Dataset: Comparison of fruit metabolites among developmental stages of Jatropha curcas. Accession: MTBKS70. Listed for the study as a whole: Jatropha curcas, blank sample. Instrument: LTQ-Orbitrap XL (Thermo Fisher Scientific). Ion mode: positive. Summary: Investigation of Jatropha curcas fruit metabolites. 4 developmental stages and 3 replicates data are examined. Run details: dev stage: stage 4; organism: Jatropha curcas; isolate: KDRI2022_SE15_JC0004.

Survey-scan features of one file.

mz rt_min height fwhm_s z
255.232 11.33 9.8e4 389 -
578.597 11.33 4.4e4 12 -
415.449 11.33 4.3e4 41 -
235.175 11.36 5.7e4 44 -
132.066 11.36 4.6e4 14 -
237.060 11.36 4.4e4 23 -
282.118 11.40 2.0e5 33 1
171.029 11.40 7.3e4 13 -
219.050 11.43 9.9e4 25 -
206.066 11.43 7.3e4 12 -
350.090 11.43 7.2e4 23 -
329.139 11.43 5.1e4 78 -
254.087 11.46 8.6e4 29 -
1119.726 11.46 8.3e4 450 -
181.011 11.46 8.2e4 107 -
207.985 11.46 5.2e4 107 -
834.407 11.49 8.4e4 35 -
196.047 11.52 2.1e5 10 -
819.415 11.52 1.0e5 502 -
175.087 11.56 4.3e4 11 -
139.050 11.62 1.7e5 11 -
147.065 11.62 7.1e4 11 -
129.055 11.62 5.1e4 17 -
177.034 11.65 4.7e5 36 -
229.155 11.65 3.4e5 55 1
342.139 11.65 2.0e5 11 1
166.072 11.68 6.6e4 9 -
235.186 11.68 6.0e4 109 -
280.139 11.68 5.4e4 11 -
284.134 11.71 9.1e4 9 -
170.045 11.71 6.5e4 11 -
179.091 11.71 4.3e4 11 -
739.250 11.74 5.3e4 8 -
452.225 11.78 1.7e5 6 2
374.144 11.78 1.3e5 8 -
212.092 11.78 1.0e5 8 -
235.021 11.81 4.9e4 17 -
230.024 11.84 2.9e5 13 -
249.055 11.84 2.0e5 17 -
279.029 11.84 1.4e5 12 -
188.997 11.84 5.8e4 13 -
295.079 11.84 4.3e4 17 -
344.155 11.87 1.3e5 12 -
165.055 11.87 1.2e5 14 -
321.076 11.87 9.5e4 12 -
207.008 11.87 7.9e4 15 -
364.197 11.87 6.0e4 8 -
248.034 11.87 5.8e4 15 -
227.139 11.87 5.5e4 16 -
587.941 11.87 4.4e4 15 3
188.055 11.91 4.1e5 21 -
309.118 11.91 2.8e5 12 -
161.081 11.91 2.1e5 17 -
143.070 11.91 1.1e5 17 -
260.160 11.91 8.6e4 12 -
291.107 11.91 4.3e4 10 -
534.203 11.94 1.5e5 15 1
247.165 11.94 1.2e5 10 -
517.176 11.97 1.2e5 15 -
669.187 11.97 6.5e4 28 -
193.131 12.00 3.9e5 8 2
269.081 12.00 1.6e5 159 -
247.129 12.00 1.0e5 10 -
175.060 12.00 5.5e4 32 -
262.038 12.03 2.2e5 11 1
233.149 12.03 1.3e5 11 -
166.036 12.03 8.0e4 420 -
190.995 12.03 6.2e4 25 -
165.055 12.07 2.6e5 9 -
446.151 12.07 2.4e5 7 -
532.187 12.07 1.0e5 32 1
318.100 12.07 1.0e5 9 -
136.076 12.07 6.8e4 7 -
300.108 12.13 1.8e5 13 1
304.186 12.13 8.1e4 9 -
462.160 12.13 5.6e4 17 -
161.597 12.13 5.4e4 7 -
138.055 12.13 4.5e4 24 -
704.224 12.19 2.9e5 30 1
221.150 12.19 2.8e5 9 1
365.108 12.19 1.9e5 34 1
534.203 12.19 1.4e5 9 -
177.095 12.19 1.3e5 17 -
517.176 12.19 1.2e5 9 1
130.086 12.19 9.3e4 19 -
132.104 12.19 6.2e4 9 -
288.155 12.19 5.8e4 9 -
315.071 12.19 5.8e4 17 -
236.113 12.19 5.5e4 9 -
687.198 12.19 4.3e4 30 -
121.065 12.22 3.0e5 7 -
207.044 12.22 1.5e5 11 -
223.634 12.22 1.1e5 9 -
205.029 12.22 6.7e4 13 -
235.058 12.22 5.6e4 9 -
246.055 12.22 4.5e4 15 -
159.113 12.25 9.0e4 9 -
230.081 12.25 8.4e4 7 -
251.052 12.25 5.8e4 22 -
262.038 12.28 1.6e5 7 -
